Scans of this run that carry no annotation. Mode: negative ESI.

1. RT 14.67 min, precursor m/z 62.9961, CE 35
62.9962 / 100

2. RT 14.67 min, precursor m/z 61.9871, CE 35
61.9872 / 100 | 61.9952 / 31

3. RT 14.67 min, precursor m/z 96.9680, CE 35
79.9562 / 100

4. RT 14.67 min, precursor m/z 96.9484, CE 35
79.9562 / 100

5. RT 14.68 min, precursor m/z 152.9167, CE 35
152.9167 / 100

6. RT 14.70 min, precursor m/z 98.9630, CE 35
81.9520 / 22 | 98.9629 / 100

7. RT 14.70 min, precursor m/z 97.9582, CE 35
80.9556 / 4 | 80.9604 / 1 | 81.9520 / 2 | 97.9584 / 100

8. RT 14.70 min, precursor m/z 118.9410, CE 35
95.9511 / 30 | 118.9410 / 100

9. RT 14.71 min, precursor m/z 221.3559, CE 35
66.0356 / 14 | 66.8929 / 11 | 96.9591 / 25 | 98.9549 / 66 | 107.1019 / 12 | 138.9364 / 100 | 140.9325 / 96 | 140.9408 / 27 | 219.8246 / 43 | 219.8371 / 21

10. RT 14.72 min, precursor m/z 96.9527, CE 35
79.9562 / 100

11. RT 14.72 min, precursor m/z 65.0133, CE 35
63.8865 / 1 | 63.9612 / 1 | 64.0055 / 2 | 64.9691 / 2 | 65.0133 / 100

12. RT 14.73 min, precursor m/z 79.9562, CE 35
79.9562 / 100

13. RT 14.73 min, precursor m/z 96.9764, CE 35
79.9562 / 100

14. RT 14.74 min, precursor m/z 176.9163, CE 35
96.9589 / 100 | 176.9163 / 4

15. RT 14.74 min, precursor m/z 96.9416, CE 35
79.9562 / 100

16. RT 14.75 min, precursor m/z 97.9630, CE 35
80.9555 / 25 | 81.9519 / 11 | 97.9629 / 100

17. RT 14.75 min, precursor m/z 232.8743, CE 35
96.9589 / 35 | 152.9167 / 100 | 170.9275 / 6 | 232.8742 / 52

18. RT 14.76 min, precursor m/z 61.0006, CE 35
60.9919 / 100

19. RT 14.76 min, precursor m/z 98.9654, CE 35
81.9520 / 19 | 98.9629 / 100

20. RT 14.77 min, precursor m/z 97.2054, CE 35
79.9562 / 100

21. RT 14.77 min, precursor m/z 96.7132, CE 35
79.9562 / 100

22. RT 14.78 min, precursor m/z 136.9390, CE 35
136.9391 / 100

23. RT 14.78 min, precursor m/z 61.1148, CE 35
60.9919 / 100

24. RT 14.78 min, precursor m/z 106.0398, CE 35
64.0181 / 11 | 65.0133 / 15 | 79.0289 / 1 | 101.8853 / 1 | 106.0399 / 100

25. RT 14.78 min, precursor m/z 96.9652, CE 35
79.9562 / 100

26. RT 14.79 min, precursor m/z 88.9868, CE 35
59.0127 / 4 | 60.9919 / 100 | 69.9273 / 3 | 88.9868 / 67

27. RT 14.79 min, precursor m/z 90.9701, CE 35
50.0024 / 8 | 51.0130 / 1 | 59.9661 / 3 | 70.0379 / 1 | 70.0797 / 1 | 70.0939 / 1 | 73.0946 / 1 | 74.9896 / 19 | 75.9610 / 2 | 90.9702 / 100

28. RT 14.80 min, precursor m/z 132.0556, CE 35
59.0701 / 4 | 64.0182 / 8 | 65.0133 / 13 | 67.0290 / 65 | 81.0446 / 17 | 88.0393 / 4 | 90.0336 / 3 | 91.0290 / 100 | 93.0003 / 5 | 105.0448 / 30 | 107.0256 / 4 | 132.0558 / 84

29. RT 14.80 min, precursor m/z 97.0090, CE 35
79.9562 / 100

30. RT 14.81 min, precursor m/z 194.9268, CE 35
96.9589 / 100

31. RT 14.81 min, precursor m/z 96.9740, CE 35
79.9562 / 100

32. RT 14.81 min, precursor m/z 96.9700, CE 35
79.9561 / 100

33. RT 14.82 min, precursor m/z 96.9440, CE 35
79.9561 / 100

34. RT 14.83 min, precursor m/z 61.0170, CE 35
60.9919 / 100

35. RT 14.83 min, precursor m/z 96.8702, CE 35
79.9561 / 100

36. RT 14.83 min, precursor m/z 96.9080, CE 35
79.9561 / 100

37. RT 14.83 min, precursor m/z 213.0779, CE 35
63.9612 / 9 | 64.9691 / 20 | 65.9685 / 2 | 92.0494 / 3 | 93.0527 / 3 | 136.0428 / 3 | 137.0464 / 2 | 141.0006 / 3 | 142.0042 / 5 | 147.0999 / 6 | 148.1125 / 2 | 149.1156 / 11 | 157.0153 / 2 | 213.0782 / 100

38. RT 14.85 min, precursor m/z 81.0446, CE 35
64.0181 / 5 | 65.0133 / 14 | 73.9460 / 1 | 78.9579 / 2 | 81.0446 / 100

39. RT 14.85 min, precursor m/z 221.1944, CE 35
58.9672 / 10 | 98.9548 / 45 | 98.9632 / 16 | 127.9415 / 10 | 135.8554 / 11 | 138.9368 / 100 | 140.9326 / 78 | 148.9538 / 20 | 204.9736 / 13

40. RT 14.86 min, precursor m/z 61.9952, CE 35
61.9872 / 100 | 61.9952 / 26

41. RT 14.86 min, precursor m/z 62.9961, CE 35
62.9962 / 100

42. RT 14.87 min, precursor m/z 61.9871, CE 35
61.9872 / 100 | 61.9952 / 27

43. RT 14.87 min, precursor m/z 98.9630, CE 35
81.9520 / 24 | 98.9630 / 100

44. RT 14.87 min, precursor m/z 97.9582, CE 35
80.9556 / 4 | 81.9520 / 1 | 97.9584 / 100

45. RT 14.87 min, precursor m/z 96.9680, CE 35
79.9562 / 100

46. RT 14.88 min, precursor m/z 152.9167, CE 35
152.9167 / 100

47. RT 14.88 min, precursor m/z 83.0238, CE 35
65.0133 / 1 | 83.0239 / 100

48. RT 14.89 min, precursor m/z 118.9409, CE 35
95.9511 / 29 | 118.9410 / 100

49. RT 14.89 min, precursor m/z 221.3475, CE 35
72.9238 / 16 | 78.9370 / 18 | 98.9547 / 62 | 138.9366 / 85 | 140.9324 / 60 | 148.9539 / 48 | 152.0732 / 16 | 159.8901 / 16 | 166.2008 / 17 | 218.0791 / 100

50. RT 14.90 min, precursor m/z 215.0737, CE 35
65.9570 / 9 | 65.9654 / 1 | 66.9649 / 20 | 92.0494 / 3 | 93.0528 / 4 | 138.0389 / 3 | 139.0421 / 2 | 142.9964 / 3 | 143.9999 / 4 | 144.0081 / 6 | 147.1000 / 8 | 149.1157 / 13 | 159.0109 / 2 | 215.0738 / 100

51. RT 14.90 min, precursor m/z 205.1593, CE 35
189.1281 / 1 | 205.1595 / 100

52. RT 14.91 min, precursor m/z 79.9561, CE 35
79.9561 / 100

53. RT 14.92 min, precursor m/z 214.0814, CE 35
63.9612 / 5 | 64.9691 / 14 | 65.9571 / 47 | 66.9649 / 100 | 92.0494 / 31 | 93.0334 / 4 | 136.0229 / 3 | 138.0386 / 23 | 142.9965 / 38 | 146.0967 / 39 | 148.1123 / 61 | 150.1190 / 6 | 158.0076 / 17 | 214.0805 / 71

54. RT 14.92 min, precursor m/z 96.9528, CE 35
79.9562 / 100

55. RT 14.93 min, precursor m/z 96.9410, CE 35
79.9561 / 100

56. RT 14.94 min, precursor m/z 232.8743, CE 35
96.9589 / 32 | 152.9167 / 100 | 170.9274 / 10 | 232.8742 / 48

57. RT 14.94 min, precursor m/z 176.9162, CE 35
96.9589 / 100 | 176.9162 / 4

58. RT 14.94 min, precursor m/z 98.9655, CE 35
81.9520 / 20 | 98.9629 / 100

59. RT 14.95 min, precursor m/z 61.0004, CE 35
60.9919 / 100

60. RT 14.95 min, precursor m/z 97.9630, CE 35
79.9562 / 3 | 80.9556 / 25 | 80.9604 / 3 | 81.9520 / 10 | 97.9629 / 100

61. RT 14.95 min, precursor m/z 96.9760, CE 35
79.9562 / 100

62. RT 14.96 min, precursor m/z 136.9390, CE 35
136.8619 / 1 | 136.9392 / 100

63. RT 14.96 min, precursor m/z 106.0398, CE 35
59.9953 / 1 | 64.0181 / 11 | 65.0133 / 15 | 79.0290 / 1 | 106.0399 / 100

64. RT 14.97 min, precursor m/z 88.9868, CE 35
60.9919 / 100 | 62.0421 / 4 | 88.9868 / 66

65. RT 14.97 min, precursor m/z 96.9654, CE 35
79.9561 / 100

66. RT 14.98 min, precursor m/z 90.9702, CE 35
50.0025 / 8 | 59.9661 / 2 | 61.9274 / 1 | 64.0181 / 1 | 74.9896 / 14 | 75.9611 / 1 | 90.9702 / 100

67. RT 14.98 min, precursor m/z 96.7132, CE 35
79.9562 / 100

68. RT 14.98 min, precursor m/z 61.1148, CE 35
60.9919 / 100

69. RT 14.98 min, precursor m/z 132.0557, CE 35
50.0023 / 4 | 64.0180 / 7 | 65.0133 / 13 | 67.0290 / 74 | 76.0218 / 4 | 81.0446 / 20 | 91.0290 / 100 | 93.0001 / 10 | 105.0447 / 34 | 115.0023 / 4 | 132.0557 / 95

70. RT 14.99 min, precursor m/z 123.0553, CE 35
57.0326 / 7 | 58.0286 / 17 | 64.0181 / 10 | 65.0133 / 10 | 80.8775 / 6 | 81.0447 / 89 | 82.0288 / 40 | 96.0443 / 9 | 113.9568 / 7 | 123.0553 / 100

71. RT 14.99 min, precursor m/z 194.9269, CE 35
96.9589 / 100

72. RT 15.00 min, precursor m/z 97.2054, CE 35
79.9561 / 100

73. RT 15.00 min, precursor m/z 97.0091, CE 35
79.9561 / 100

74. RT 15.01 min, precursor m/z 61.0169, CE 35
60.9919 / 100

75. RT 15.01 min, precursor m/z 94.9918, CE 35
76.9689 / 100 | 94.9918 / 25

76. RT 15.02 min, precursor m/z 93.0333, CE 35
55.9972 / 1 | 59.9736 / 1 | 63.0716 / 1 | 65.0133 / 5 | 65.0385 / 1 | 65.9973 / 2 | 66.0338 / 1 | 73.0103 / 7 | 74.9896 / 2 | 90.9702 / 2 | 93.0334 / 100

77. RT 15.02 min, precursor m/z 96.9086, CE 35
79.9562 / 100

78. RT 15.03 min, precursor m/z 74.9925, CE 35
59.9661 / 1 | 74.9926 / 100

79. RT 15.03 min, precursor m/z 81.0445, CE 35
50.9657 / 1 | 64.0181 / 7 | 65.0133 / 17 | 78.9579 / 2 | 81.0446 / 100

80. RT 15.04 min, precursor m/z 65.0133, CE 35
64.0054 / 2 | 64.9691 / 1 | 65.0133 / 100

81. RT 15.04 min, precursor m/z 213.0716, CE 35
63.9613 / 50 | 64.9691 / 100 | 65.9685 / 7 | 92.0494 / 14 | 93.0528 / 18 | 136.0429 / 15 | 137.0464 / 8 | 141.0007 / 17 | 142.0043 / 26 | 147.1000 / 36 | 148.1125 / 9 | 149.1157 / 60 | 156.0116 / 9 | 157.0154 / 12

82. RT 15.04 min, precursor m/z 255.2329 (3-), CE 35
96.9589 / 1 | 156.9261 / 1 | 174.9368 / 3 | 236.8835 / 3 | 255.2330 / 100

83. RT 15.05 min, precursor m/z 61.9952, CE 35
61.9872 / 100 | 61.9952 / 23

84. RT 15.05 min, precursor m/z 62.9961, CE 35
62.9962 / 100

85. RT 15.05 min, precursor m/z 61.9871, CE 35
61.9872 / 100 | 61.9952 / 22

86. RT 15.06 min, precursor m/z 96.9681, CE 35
79.9562 / 100

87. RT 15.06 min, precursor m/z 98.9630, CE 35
81.9520 / 21 | 98.9630 / 100

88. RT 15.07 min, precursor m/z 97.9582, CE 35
79.9562 / 1 | 80.9556 / 5 | 81.9520 / 2 | 97.9584 / 100

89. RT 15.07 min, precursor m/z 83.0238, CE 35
65.0134 / 1 | 68.0005 / 1 | 83.0239 / 100

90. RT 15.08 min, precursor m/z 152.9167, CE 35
152.9167 / 100

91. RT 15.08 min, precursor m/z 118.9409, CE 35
95.9511 / 30 | 118.9410 / 100

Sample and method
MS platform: Q Exactive
Study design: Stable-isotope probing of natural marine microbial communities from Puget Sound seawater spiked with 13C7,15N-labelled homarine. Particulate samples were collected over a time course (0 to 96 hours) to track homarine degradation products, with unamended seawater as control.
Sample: run type: pooled QC; method: HILIC negative mode DDA; material: Marine particulate matter; chromatography: HILIC; SeQuant ZIC- pHILIC (150 x 2.1mm,5um)
Project: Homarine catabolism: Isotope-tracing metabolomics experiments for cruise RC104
